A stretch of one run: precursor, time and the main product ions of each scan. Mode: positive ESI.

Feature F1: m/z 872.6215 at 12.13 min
#mz | Rel. Int.
139.0072 | 12
146.9829 | 15
158.9727 | 14
215.1607 | 11
261.1180 | 11
287.0897 | 14
288.1626 | 14
305.0949 | 19
311.3024 | 12
323.1125 | 100
324.1202 | 25
333.1698 | 12
341.1176 | 13
361.2708 | 12
363.1776 | 13
364.1631 | 12
379.1736 | 37
380.1873 | 12
381.2045 | 12
383.1281 | 14
431.2582 | 14
435.2499 | 13
437.2189 | 12
437.2522 | 12
567.3796 | 14
621.4659 | 12
626.5338 | 12
703.4655 | 11
714.4799 | 13
735.6382 | 12
769.5668 | 16
806.5645 | 12
808.5806 | 15
815.5640 | 13
870.6035 | 18
872.6149 | 29

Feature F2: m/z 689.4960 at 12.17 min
#mz | Rel. Int.
90.9725 | 21
124.0863 | 14
149.0567 | 14
150.0266 | 15
176.0692 | 16
176.1167 | 16
184.0710 | 33
191.0952 | 16
218.9210 | 14
233.0249 | 14
233.1693 | 14
239.0478 | 16
251.0157 | 13
251.1228 | 15
271.2755 | 15
300.0528 | 18
331.1410 | 19
336.1152 | 16
353.1184 | 23
361.2254 | 14
367.1395 | 17
392.9014 | 14
410.4377 | 17
415.2562 | 12
435.2469 | 12
465.2533 | 27
526.7342 | 13
559.5157 | 15
577.4650 | 13
578.3724 | 13
601.5904 | 12
643.0410 | 13
686.4528 | 16
687.4247 | 19
687.5170 | 17
689.4981 | 100

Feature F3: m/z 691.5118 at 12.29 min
#mz | Rel. Int.
87.0398 | 9
131.0675 | 9
165.0169 | 7
184.0743 | 17
196.0846 | 12
199.0940 | 9
218.9239 | 9
241.0730 | 8
243.0798 | 9
266.2081 | 8
277.2107 | 9
305.1636 | 9
308.1120 | 10
316.1366 | 9
322.1629 | 9
327.7782 | 7
346.2527 | 9
352.0881 | 8
382.3503 | 8
398.8141 | 7
451.0092 | 9
463.9940 | 7
483.6986 | 8
491.0140 | 8
506.3550 | 9
552.3914 | 8
576.4946 | 8
577.3743 | 20
578.3616 | 9
579.3811 | 26
625.3402 | 11
659.5074 | 8
688.6639 | 8
689.4973 | 56
689.6503 | 9
691.5095 | 100

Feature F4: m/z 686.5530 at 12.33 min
#mz | Rel. Int.
85.0997 | 11
87.0437 | 11
91.8886 | 12
102.1109 | 12
112.0879 | 11
125.0846 | 9
128.9491 | 10
130.9250 | 10
151.0730 | 22
169.0490 | 32
179.0343 | 16
184.8810 | 10
197.0798 | 14
214.1207 | 12
215.1925 | 10
221.0498 | 10
223.0596 | 24
239.0561 | 22
241.0694 | 100
242.0737 | 27
256.9266 | 11
257.0668 | 12
259.0923 | 12
266.9998 | 10
276.9158 | 13
283.2803 | 14
297.1371 | 11
298.1307 | 11
309.2746 | 13
313.1250 | 11
315.1432 | 17
340.9866 | 11
346.2707 | 9
414.0453 | 11
428.2658 | 10
683.4321 | 12

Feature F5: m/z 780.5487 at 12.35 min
#mz | Rel. Int.
86.0927 | 13
87.0416 | 14
98.9814 | 13
119.0777 | 12
146.9811 | 57
171.0876 | 14
171.8554 | 14
173.1540 | 13
184.0727 | 59
207.0986 | 31
229.1099 | 12
235.1018 | 19
235.1733 | 15
243.0617 | 18
279.0862 | 100
280.0936 | 12
280.3065 | 12
297.0946 | 91
298.0926 | 13
311.2491 | 13
318.1336 | 18
336.1433 | 41
337.1627 | 16
353.1600 | 25
371.1679 | 18
389.3033 | 14
411.2158 | 14
495.2682 | 14
577.5157 | 13
596.5240 | 13
597.4807 | 30
599.5056 | 17
600.5217 | 18
721.4734 | 32
723.4890 | 20
780.5414 | 46

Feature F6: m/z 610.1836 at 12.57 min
#mz | Rel. Int.
75.0693 | 7
145.8101 | 7
147.0668 | 11
149.0426 | 20
167.0542 | 15
169.0483 | 10
221.0844 | 41
222.0791 | 11
230.0258 | 7
239.0920 | 46
240.0960 | 10
266.9969 | 21
281.0471 | 22
281.2995 | 7
282.0523 | 12
282.3129 | 13
283.2643 | 8
283.3202 | 11
285.0113 | 35
286.0097 | 13
287.0108 | 9
299.0626 | 46
300.0605 | 11
301.0568 | 10
303.0245 | 11
345.0106 | 10
355.0691 | 100
356.0717 | 31
357.0672 | 29
359.0329 | 12
373.0832 | 13
400.9832 | 9
401.9862 | 11
415.0322 | 19
418.9966 | 17
608.6638 | 8

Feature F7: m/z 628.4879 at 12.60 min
#mz | Rel. Int.
176.0638 | 10
178.1749 | 6
203.1194 | 9
216.9235 | 9
228.2296 | 10
233.0264 | 10
245.0330 | 6
249.1074 | 6
279.7681 | 6
283.0126 | 11
283.2668 | 8
291.8726 | 6
294.9371 | 7
297.9455 | 6
301.0244 | 9
311.2917 | 9
312.2990 | 9
312.3307 | 6
317.8776 | 6
320.8439 | 6
368.3742 | 9
370.1811 | 7
399.1909 | 8
411.3077 | 8
432.7907 | 6
458.3715 | 9
461.0310 | 6
489.9878 | 6
560.5028 | 100
560.5702 | 16
561.0397 | 8
561.4305 | 14
561.5067 | 51
562.5103 | 17
564.4963 | 6
625.3307 | 7

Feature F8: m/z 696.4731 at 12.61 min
#mz | Rel. Int.
123.1093 | 10
148.0293 | 11
151.0118 | 9
157.1283 | 10
163.0766 | 13
184.0716 | 11
190.0166 | 9
209.0693 | 12
216.9282 | 9
221.1322 | 9
226.9550 | 8
232.8960 | 8
242.7543 | 10
247.2379 | 8
253.0672 | 18
270.9741 | 10
290.9462 | 8
291.2379 | 10
309.0476 | 10
309.1279 | 8
325.1990 | 9
327.1360 | 17
341.1887 | 11
357.1413 | 11
369.3478 | 9
425.3420 | 12
456.8364 | 9
514.4562 | 10
560.5002 | 100
561.5019 | 35
562.5045 | 13
575.4971 | 8
692.5150 | 10
693.3365 | 12
693.4775 | 11
694.5533 | 9

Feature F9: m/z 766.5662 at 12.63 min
#mz | Rel. Int.
55.9464 | 12
97.1017 | 12
101.0692 | 14
108.0834 | 16
120.9834 | 11
125.1312 | 17
129.1048 | 11
133.0993 | 14
146.9800 | 25
158.9634 | 23
175.1284 | 12
184.0707 | 100
186.0747 | 12
226.9493 | 17
311.2580 | 11
339.1096 | 11
339.3036 | 14
345.1580 | 12
425.2964 | 12
560.4929 | 24
561.5185 | 28
562.5090 | 11
562.5421 | 12
575.5015 | 18
577.5440 | 11
584.5494 | 13
603.3945 | 13
610.4660 | 11
625.5179 | 15
627.5350 | 18
703.6802 | 12
707.4979 | 50
708.4879 | 14
709.4994 | 17
721.4795 | 21
766.5667 | 41

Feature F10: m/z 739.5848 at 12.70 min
#mz | Rel. Int.
87.0457 | 13
97.0982 | 11
115.1096 | 12
146.9795 | 14
177.0547 | 14
177.1579 | 14
184.0726 | 100
184.1255 | 16
185.0736 | 14
187.0828 | 14
189.1167 | 12
191.0735 | 15
195.0009 | 11
200.1308 | 12
203.1228 | 14
214.1389 | 16
215.1465 | 15
218.9184 | 11
223.1356 | 12
233.1636 | 25
239.2309 | 12
241.0705 | 12
257.0676 | 14
377.2721 | 12
459.0241 | 12
522.3917 | 11
557.4778 | 11
575.4938 | 13
601.5210 | 16
603.5384 | 21
605.4151 | 13
629.0053 | 12
681.4868 | 12
684.5519 | 11
735.5101 | 11
737.5710 | 12

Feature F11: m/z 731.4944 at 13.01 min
#mz | Rel. Int.
166.0119 | 4
184.0723 | 100
185.0774 | 7
685.4349 | 6
686.4401 | 47
687.4431 | 49
688.4503 | 15
729.5414 | 4

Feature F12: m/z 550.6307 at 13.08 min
#mz | Rel. Int.
93.9876 | 12
101.0696 | 14
110.8753 | 13
135.0011 | 30
156.1388 | 10
158.9608 | 15
176.0619 | 5
188.0251 | 11
196.8600 | 6
218.9218 | 7
226.9501 | 12
260.0215 | 7
272.0432 | 8
278.9421 | 8
283.1845 | 7
298.3590 | 10
299.1869 | 9
299.3451 | 9
309.1259 | 11
319.9772 | 8
327.1967 | 11
363.0316 | 9
363.8763 | 8
387.0343 | 7
439.0806 | 6
484.7197 | 10
532.4774 | 6
544.7812 | 7
547.4756 | 13
548.3364 | 6
548.3736 | 8
550.6287 | 100

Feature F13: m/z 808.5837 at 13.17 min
#mz | Rel. Int.
86.0941 | 8
146.9804 | 29
184.0728 | 100
185.0782 | 8
207.9969 | 11
603.5383 | 9
625.5169 | 22
626.5241 | 11
627.5381 | 7
742.5479 | 7
746.5302 | 5
749.5123 | 21
749.6058 | 5
750.5182 | 9
751.5178 | 5
806.5671 | 8
808.5818 | 31

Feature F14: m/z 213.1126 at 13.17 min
#mz | Rel. Int.
104.0528 | 10
106.0495 | 12
107.0549 | 9
108.0631 | 18
115.0517 | 12
122.0751 | 11
126.1052 | 10
131.0563 | 19
131.0846 | 10
133.0744 | 9
141.0870 | 10
144.0662 | 9
145.0912 | 13
146.0554 | 9
146.0836 | 22
157.0788 | 8
158.0644 | 8
158.0844 | 13
159.1008 | 12
160.1103 | 8
168.0672 | 10
170.0669 | 10
170.1923 | 8
173.0950 | 18
174.0828 | 8
174.1027 | 9
183.0641 | 9
185.1139 | 14
186.1078 | 12
187.0963 | 13
196.1266 | 12
197.0854 | 9
198.0916 | 9
200.1165 | 11
211.0987 | 12
213.1121 | 100

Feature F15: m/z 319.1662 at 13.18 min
#mz | Rel. Int.
97.0844 | 7
107.0580 | 8
110.0727 | 9
111.0551 | 12
137.0945 | 10
144.0658 | 9
161.0802 | 9
173.0961 | 8
184.8868 | 7
188.0819 | 10
193.1426 | 9
200.1137 | 9
204.0785 | 9
212.0965 | 20
213.1143 | 26
214.1178 | 8
218.1278 | 7
223.0965 | 8
230.1168 | 8
236.1078 | 10
237.1118 | 18
238.1029 | 10
239.1262 | 9
251.1230 | 7
261.1149 | 8
261.1536 | 7
262.1150 | 7
263.1307 | 8
263.1620 | 7
276.1198 | 10
278.1388 | 8
279.1406 | 8
302.1462 | 9
304.1439 | 8
317.1910 | 8
319.1646 | 100

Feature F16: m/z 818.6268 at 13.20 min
#mz | Rel. Int.
124.9982 | 4
146.9784 | 6
184.0730 | 100
184.1202 | 4
185.0741 | 10
186.0783 | 5
216.9263 | 4
226.9512 | 5
647.5109 | 4
757.5461 | 4
759.5189 | 6
759.5682 | 8
760.5794 | 18
761.5932 | 8

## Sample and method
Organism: Homo sapiens
Mass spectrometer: maXis
Study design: Sputum samples were collected from a single non-cystic fibrosis patient at several time points. The design is a longitudinal series with three injections per time point, plus blanks.
Run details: clinical group: non-cystic fibrosis; method: maXis; material: sputum; time: day -65
Data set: Rapid Response non-CF1
Tags: sputum
